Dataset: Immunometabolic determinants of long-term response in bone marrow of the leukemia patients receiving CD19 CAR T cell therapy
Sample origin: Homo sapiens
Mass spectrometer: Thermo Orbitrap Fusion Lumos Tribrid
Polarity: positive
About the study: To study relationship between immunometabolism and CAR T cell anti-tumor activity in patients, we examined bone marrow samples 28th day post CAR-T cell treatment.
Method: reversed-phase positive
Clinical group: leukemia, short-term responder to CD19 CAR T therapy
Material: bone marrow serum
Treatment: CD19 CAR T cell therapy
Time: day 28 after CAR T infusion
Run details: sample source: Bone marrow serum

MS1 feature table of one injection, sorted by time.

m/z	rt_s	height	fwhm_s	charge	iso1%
527.403	740	1.4e6	3	2	39
505.390	740	9.4e5	3	-	-
568.530	740	5.8e5	18	-	-
321.315	744	6.4e5	3	-	-
630.191	744	8.5e5	3	-	-
573.449	744	6.1e5	25	-	-
361.242	744	5.8e5	31	-	-
561.487	745	1.0e6	32	-	-
1223.342	752	9.3e5	20	1	63
560.521	752	7.9e5	11	-	-
1220.345	752	6.6e5	23	-	-
539.542	752	6.1e5	10	-	-
902.890	752	5.9e5	16	-	-
1325.392	752	5.7e5	21	-	-
603.436	754	5.6e5	2	-	-
1055.297	755	3.6e6	37	-	-
559.517	755	1.7e6	11	-	-
599.465	755	1.6e6	29	-	-
582.593	755	1.2e6	9	-	-
1222.343	755	9.1e5	37	-	-
578.486	755	7.6e5	13	-	-
281.137	755	6.2e5	28	-	-
307.152	755	6.1e5	24	-	-
282.279	756	7.6e5	11	-	-
421.220	756	6.2e5	37	-	-
125.090	757	2.1e6	2	-	-
319.195	758	6.3e5	36	-	-
1056.296	759	3.5e6	38	-	-
378.212	759	1.4e6	40	-	-
294.134	759	1.1e6	13	-	-
383.168	759	8.4e5	27	-	-
416.228	759	8.2e5	13	-	-
165.091	759	7.9e5	23	-	-
393.189	759	6.8e5	20	-	-
346.186	759	6.5e5	28	-	-
367.173	760	1.5e6	38	-	-
434.239	760	8.7e5	15	-	-
776.821	760	7.7e5	7	-	-
193.122	760	7.3e5	28	-	-
846.863	760	7.1e5	30	1	64
1221.345	760	7.0e5	28	-	-
600.468	760	6.3e5	35	-	-
365.157	760	6.2e5	32	-	-
562.491	760	5.7e5	22	-	-
1296.362	760	2.1e6	34	1	71
392.228	760	1.3e6	27	-	-
121.065	760	6.4e5	71	-	-
363.220	760	5.9e5	18	-	-
593.475	761	7.2e5	4	-	-
385.221	761	6.2e5	24	-	-
377.236	761	5.7e5	36	-	-
579.460	761	9.0e5	3	-	-
313.164	761	5.8e5	20	-	-
425.179	761	5.7e5	27	-	-
575.465	762	1.2e6	5	1	42
495.257	762	6.3e5	32	-	-
548.307	762	5.9e5	12	-	-
1054.296	762	3.6e6	35	-	-
178.291	762	1.8e6	8	-	-
1294.363	762	1.6e6	29	1	120
295.116	762	1.4e6	31	-	-
383.204	762	1.3e6	22	-	-
748.791	762	1.0e6	31	1	66
603.496	762	9.8e5	13	-	-
1148.324	762	9.8e5	22	-	-
753.746	762	9.3e5	9	-	-
119.085	762	8.7e5	24	-	-
351.142	762	6.6e5	28	-	-
800.344	762	6.6e5	7	-	-
151.112	762	5.9e5	30	-	-
237.149	762	5.7e5	22	-	-
601.480	763	2.5e6	9	1	48
169.086	763	1.7e6	23	-	-
445.178	763	1.1e6	14	-	-
731.764	763	1.0e6	25	1	60
325.201	763	9.1e5	23	-	-
460.204	763	8.6e5	42	-	-
325.126	763	6.7e5	15	-	-
453.246	763	6.7e5	27	-	-
469.241	763	6.6e5	23	-	-
297.170	763	6.3e5	26	-	-
178.287	763	2.9e6	7	-	-
411.199	763	1.4e6	27	-	-
377.167	763	1.3e6	78	-	-
397.183	763	1.3e6	23	-	-
111.080	763	1.0e6	32	-	-
647.522	763	8.8e5	10	-	-
492.281	763	7.9e5	23	-	-
339.179	763	7.9e5	28	-	-
299.258	763	7.1e5	5	-	-
125.060	763	6.7e5	18	-	-
331.217	763	5.7e5	9	-	-
290.160	764	1.5e6	29	-	-
409.184	764	9.1e5	20	-	-
216.123	764	6.5e5	14	-	-
395.168	765	9.2e5	26	-	-
591.460	765	9.2e5	6	-	-
455.225	765	8.9e5	23	-	-
1146.326	765	8.8e5	22	-	-
439.194	765	7.0e5	22	-	-
